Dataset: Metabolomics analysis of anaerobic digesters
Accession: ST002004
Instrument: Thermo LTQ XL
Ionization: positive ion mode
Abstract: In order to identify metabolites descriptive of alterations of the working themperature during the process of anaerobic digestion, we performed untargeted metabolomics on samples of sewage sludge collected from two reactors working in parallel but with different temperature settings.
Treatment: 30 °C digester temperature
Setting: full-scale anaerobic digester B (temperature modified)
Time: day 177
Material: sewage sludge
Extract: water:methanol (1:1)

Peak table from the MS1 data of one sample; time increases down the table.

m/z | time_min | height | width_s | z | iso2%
325.072 | 9.70 | 6.2e4 | 30 | - | -
286.106 | 9.70 | 4.2e4 | 11 | - | -
310.091 | 9.70 | 2.0e4 | 13 | - | -
74.096 | 9.71 | 1.3e5 | 20 | - | -
316.062 | 9.71 | 3.7e4 | 13 | - | -
354.039 | 9.71 | 2.0e4 | 14 | - | -
72.080 | 9.71 | 2.0e4 | 8 | - | -
221.095 | 9.71 | 1.6e4 | 11 | - | -
298.116 | 9.71 | 9.7e3 | 12 | - | -
362.268 | 9.71 | 9.3e3 | 8 | - | -
79.991 | 9.71 | 9.0e3 | 10 | - | -
327.029 | 9.71 | 8.7e3 | 17 | - | -
260.160 | 9.73 | 4.9e4 | 16 | - | -
349.084 | 9.73 | 4.1e4 | 15 | - | -
72.080 | 9.73 | 2.1e4 | 17 | - | -
304.186 | 9.73 | 1.5e4 | 17 | - | -
81.044 | 9.73 | 1.0e4 | 11 | - | -
322.073 | 9.74 | 6.2e4 | 18 | - | -
286.122 | 9.74 | 3.3e4 | 6 | - | -
435.250 | 9.74 | 1.8e4 | 47 | - | -
343.002 | 9.74 | 1.7e4 | 20 | - | -
299.036 | 9.74 | 1.2e4 | 7 | - | -
286.044 | 9.74 | 9.2e3 | 14 | - | -
332.057 | 9.76 | 3.0e5 | 17 | 1 | 9
165.109 | 9.76 | 1.5e5 | 7 | - | -
305.047 | 9.76 | 9.9e4 | 20 | 1 | -
326.067 | 9.76 | 4.5e4 | 24 | - | -
199.038 | 9.76 | 2.7e4 | 84 | - | -
593.201 | 9.76 | 1.6e4 | 16 | - | -
331.197 | 9.76 | 1.0e4 | 11 | - | -
218.943 | 9.76 | 7.9e3 | 11 | - | -
140.001 | 9.77 | 1.4e5 | 13 | - | -
117.113 | 9.77 | 8.7e3 | 10 | - | -
88.075 | 9.79 | 1.2e5 | 79 | - | -
189.123 | 9.79 | 8.2e4 | 14 | - | -
224.069 | 9.79 | 3.9e4 | 18 | - | -
370.013 | 9.79 | 2.9e4 | 18 | - | -
212.086 | 9.79 | 2.4e4 | 38 | - | -
205.118 | 9.79 | 2.1e4 | 9 | - | -
164.116 | 9.79 | 2.0e4 | 9 | - | -
523.302 | 9.79 | 1.8e4 | 18 | - | -
372.347 | 9.79 | 1.2e4 | 12 | - | -
256.964 | 9.80 | 8.9e3 | 11 | - | -
361.208 | 9.80 | 8.3e3 | 10 | - | -
167.110 | 9.80 | 8.2e3 | 13 | - | -
406.202 | 9.80 | 8.0e3 | 9 | - | -
306.263 | 9.82 | 1.1e4 | 30 | - | -
104.992 | 9.83 | 3.2e4 | 6 | - | -
276.155 | 9.85 | 1.1e4 | 10 | - | -
299.036 | 9.85 | 1.1e4 | 9 | - | -
164.113 | 9.86 | 6.1e4 | 21 | - | -
286.106 | 9.86 | 4.1e4 | 20 | - | -
114.091 | 9.86 | 1.5e4 | 14 | - | -
105.042 | 9.86 | 1.4e4 | 7 | - | -
60.044 | 9.88 | 3.7e5 | 16 | - | -
308.095 | 9.88 | 3.6e5 | 38 | 1 | -
123.091 | 9.88 | 2.1e5 | 13 | 1 | -
197.059 | 9.88 | 3.8e4 | 10 | - | -
268.096 | 9.88 | 3.6e4 | 6 | - | -
81.987 | 9.88 | 3.5e4 | 8 | - | -
246.144 | 9.88 | 2.6e4 | 11 | - | -
316.063 | 9.88 | 1.3e4 | 4 | - | -
232.129 | 9.88 | 1.0e4 | 11 | - | -
326.068 | 9.89 | 4.3e4 | 7 | - | -
178.125 | 9.89 | 4.0e4 | 36 | - | -
247.057 | 9.89 | 3.3e4 | 11 | - | -
105.042 | 9.89 | 1.9e4 | 31 | - | -
609.175 | 9.89 | 1.8e4 | 18 | - | -
202.155 | 9.89 | 9.2e3 | 5 | - | -
165.109 | 9.91 | 2.6e5 | 12 | 1 | -
263.178 | 9.91 | 9.4e4 | 4 | - | -
281.189 | 9.91 | 7.2e4 | 4 | - | -
449.216 | 9.92 | 7.4e4 | 4 | - | -
330.151 | 9.92 | 3.2e4 | 5 | - | -
144.101 | 9.92 | 2.6e4 | 7 | - | -
363.006 | 9.92 | 2.1e4 | 4 | - | -
146.099 | 9.92 | 1.2e4 | 9 | - | -
151.095 | 9.92 | 1.2e4 | 4 | - | -
326.052 | 9.92 | 1.0e4 | 4 | - | -
77.004 | 9.92 | 9.1e3 | 4 | - | -
222.112 | 9.93 | 1.6e4 | 30 | - | -
286.254 | 9.93 | 8.2e3 | 14 | - | -
269.101 | 9.95 | 1.2e4 | 25 | - | -
146.094 | 9.95 | 1.2e4 | 10 | - | -
361.120 | 9.96 | 1.2e4 | 5 | - | -
285.973 | 9.96 | 7.7e3 | 16 | - | -
303.046 | 9.98 | 3.7e4 | 16 | - | -
150.094 | 9.98 | 1.6e4 | 11 | - | -
320.081 | 9.99 | 2.2e4 | 19 | - | -
195.122 | 9.99 | 1.1e4 | 6 | - | -
321.090 | 10.01 | 6.0e4 | 13 | - | -
288.117 | 10.01 | 3.1e4 | 14 | - | -
605.127 | 10.02 | 3.5e5 | 11 | 1 | 15
622.655 | 10.02 | 1.3e4 | 9 | - | -
82.096 | 10.02 | 1.0e4 | 10 | - | -
323.101 | 10.02 | 8.7e3 | 7 | - | -
307.059 | 10.04 | 2.3e4 | 15 | - | -
613.641 | 10.04 | 1.8e4 | 10 | - | -
304.295 | 10.04 | 1.0e4 | 17 | - | -
303.074 | 10.05 | 2.1e5 | 8 | 1 | -
